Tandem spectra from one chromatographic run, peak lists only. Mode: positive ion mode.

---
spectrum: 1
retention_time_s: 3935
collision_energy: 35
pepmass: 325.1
msms:
- [212.1, 27]
- [268.2, 999]
- [269.2, 187]
- [288.9, 34]
- [307.2, 41]

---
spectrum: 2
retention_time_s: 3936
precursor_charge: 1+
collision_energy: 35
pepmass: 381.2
msms:
- [209.0, 28]
- [249.0, 24]
- [251.1, 77]
- [290.8, 48]
- [293.2, 72]
- [307.1, 27]
- [321.3, 59]
- [323.2, 46]
- [363.2, 999]
- [364.2, 48]

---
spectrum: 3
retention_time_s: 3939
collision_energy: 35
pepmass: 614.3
msms:
- [390.0, 133]
- [484.2, 187]
- [519.2, 293]
- [526.9, 114]
- [533.7, 144]
- [572.9, 116]
- [575.3, 268]
- [587.1, 156]
- [596.1, 999]
- [597.1, 225]

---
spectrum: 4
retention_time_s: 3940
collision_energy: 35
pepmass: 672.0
msms:
- [367.2, 254]
- [395.6, 247]
- [510.6, 247]
- [567.3, 368]
- [597.1, 262]
- [615.4, 422]
- [653.4, 772]
- [654.1, 448]
- [655.1, 490]
- [659.1, 999]

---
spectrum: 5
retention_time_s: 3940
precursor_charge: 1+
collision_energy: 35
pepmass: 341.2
msms:
- [240.2, 719]
- [307.2, 34]
- [325.3, 999]

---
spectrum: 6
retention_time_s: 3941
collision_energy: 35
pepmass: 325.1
msms:
- [212.1, 33]
- [268.2, 999]
- [269.2, 184]
- [288.9, 43]
- [307.2, 41]

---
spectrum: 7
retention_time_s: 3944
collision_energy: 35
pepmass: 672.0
msms:
- [491.5, 620]
- [513.4, 458]
- [523.3, 523]
- [567.3, 848]
- [627.5, 482]
- [653.4, 999]
- [654.6, 881]
- [655.3, 629]
- [656.8, 474]
- [663.0, 688]

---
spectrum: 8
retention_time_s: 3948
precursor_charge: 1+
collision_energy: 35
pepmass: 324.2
msms:
- [212.1, 30]
- [268.2, 999]

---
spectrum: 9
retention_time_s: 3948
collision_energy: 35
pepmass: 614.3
msms:
- [224.3, 292]
- [312.2, 325]
- [418.2, 410]
- [476.0, 390]
- [509.4, 623]
- [567.7, 779]
- [576.6, 295]
- [594.2, 290]
- [595.8, 999]
- [596.6, 737]

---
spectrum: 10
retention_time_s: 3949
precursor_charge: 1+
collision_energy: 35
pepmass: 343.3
msms:
- [240.2, 999]
- [325.2, 507]

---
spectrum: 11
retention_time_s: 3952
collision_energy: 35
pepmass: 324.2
msms:
- [212.1, 37]
- [268.2, 999]

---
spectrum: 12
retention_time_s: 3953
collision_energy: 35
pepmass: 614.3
msms:
- [305.3, 534]
- [442.5, 649]
- [484.2, 601]
- [488.0, 516]
- [514.5, 722]
- [567.7, 723]
- [568.7, 659]
- [569.7, 708]
- [575.6, 478]
- [596.3, 999]

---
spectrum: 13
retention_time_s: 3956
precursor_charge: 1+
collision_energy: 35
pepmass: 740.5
msms:
- [599.5, 999]

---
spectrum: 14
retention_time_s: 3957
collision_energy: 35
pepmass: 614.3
msms:
- [240.2, 306]
- [394.1, 488]
- [414.3, 370]
- [442.3, 310]
- [525.9, 374]
- [554.3, 999]
- [567.8, 726]
- [578.3, 324]
- [595.7, 411]
- [597.5, 305]

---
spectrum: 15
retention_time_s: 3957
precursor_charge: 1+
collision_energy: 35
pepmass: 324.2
msms:
- [212.1, 30]
- [268.2, 999]

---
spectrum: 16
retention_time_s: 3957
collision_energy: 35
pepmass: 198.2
msms:
- [68.9, 464]
- [80.9, 507]
- [82.9, 999]
- [92.8, 354]
- [94.9, 540]
- [96.9, 826]
- [107.0, 559]
- [111.0, 352]
- [114.0, 346]
- [121.0, 526]

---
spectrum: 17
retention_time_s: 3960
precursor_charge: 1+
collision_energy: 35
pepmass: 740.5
msms:
- [599.6, 999]
- [650.6, 21]
- [722.7, 20]

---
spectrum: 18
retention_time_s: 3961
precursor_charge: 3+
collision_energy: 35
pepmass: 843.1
msms:
- [339.9, 290]
- [576.4, 382]
- [617.2, 228]
- [748.3, 612]
- [753.3, 290]
- [806.2, 306]
- [822.9, 250]
- [824.8, 999]
- [833.7, 429]
- [943.7, 247]

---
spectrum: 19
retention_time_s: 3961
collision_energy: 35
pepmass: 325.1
msms:
- [212.0, 33]
- [268.1, 999]
- [269.2, 214]
- [288.8, 59]
- [307.2, 50]

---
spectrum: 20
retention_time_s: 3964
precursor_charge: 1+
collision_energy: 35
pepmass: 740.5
msms:
- [599.6, 999]

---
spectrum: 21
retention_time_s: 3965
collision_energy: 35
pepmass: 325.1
msms:
- [212.0, 34]
- [268.1, 999]
- [269.1, 206]
- [288.9, 46]
- [307.2, 42]

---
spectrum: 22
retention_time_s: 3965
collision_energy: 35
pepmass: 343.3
msms:
- [240.3, 268]
- [307.3, 38]
- [325.2, 999]

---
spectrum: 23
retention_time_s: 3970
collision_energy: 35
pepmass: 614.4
msms:
- [363.2, 547]
- [435.3, 347]
- [480.1, 278]
- [482.5, 508]
- [568.1, 450]
- [578.2, 508]
- [591.9, 371]
- [594.3, 315]
- [595.9, 996]
- [596.8, 999]

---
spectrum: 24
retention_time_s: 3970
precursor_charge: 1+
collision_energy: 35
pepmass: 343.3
msms:
- [240.2, 138]
- [307.3, 41]
- [325.2, 999]

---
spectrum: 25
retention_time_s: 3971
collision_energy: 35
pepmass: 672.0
msms:
- [367.4, 438]
- [463.5, 473]
- [507.8, 413]
- [566.7, 472]
- [567.4, 827]
- [571.4, 399]
- [597.4, 406]
- [646.0, 397]
- [653.2, 739]
- [654.1, 999]

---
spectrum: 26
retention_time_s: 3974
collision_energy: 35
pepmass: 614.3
msms:
- [306.5, 239]
- [325.2, 217]
- [360.5, 320]
- [384.4, 298]
- [497.5, 518]
- [524.0, 433]
- [573.9, 399]
- [582.5, 206]
- [596.1, 999]
- [597.3, 527]

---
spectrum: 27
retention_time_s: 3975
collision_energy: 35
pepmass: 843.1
msms:
- [289.4, 345]
- [481.3, 586]
- [515.5, 320]
- [602.6, 320]
- [656.7, 390]
- [673.5, 465]
- [727.0, 374]
- [771.7, 519]
- [782.2, 999]
- [824.1, 732]

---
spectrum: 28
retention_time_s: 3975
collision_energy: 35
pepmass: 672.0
msms:
- [439.3, 726]
- [471.3, 713]
- [483.5, 726]
- [567.2, 999]
- [597.7, 534]
- [625.2, 563]
- [639.0, 658]
- [652.8, 894]
- [653.8, 950]
- [654.7, 621]

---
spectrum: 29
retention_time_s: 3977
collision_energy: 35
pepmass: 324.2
msms:
- [212.0, 28]
- [268.1, 999]

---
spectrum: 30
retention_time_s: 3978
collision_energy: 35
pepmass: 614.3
msms:
- [431.5, 282]
- [484.2, 387]
- [494.5, 253]
- [578.7, 283]
- [590.7, 385]
- [594.5, 272]
- [595.6, 999]
- [596.3, 421]
- [597.2, 339]
- [614.5, 609]

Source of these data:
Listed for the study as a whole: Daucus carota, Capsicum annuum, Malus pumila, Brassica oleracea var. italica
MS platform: LTQ-FT (Thermo Fisher Scientific)
Run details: isolate: KDRI2022_SE62_KP001; tissue: fruit; organism: Malus pumila
Dataset: LC-MS analysis of 15 vegetables and fruits
Accession: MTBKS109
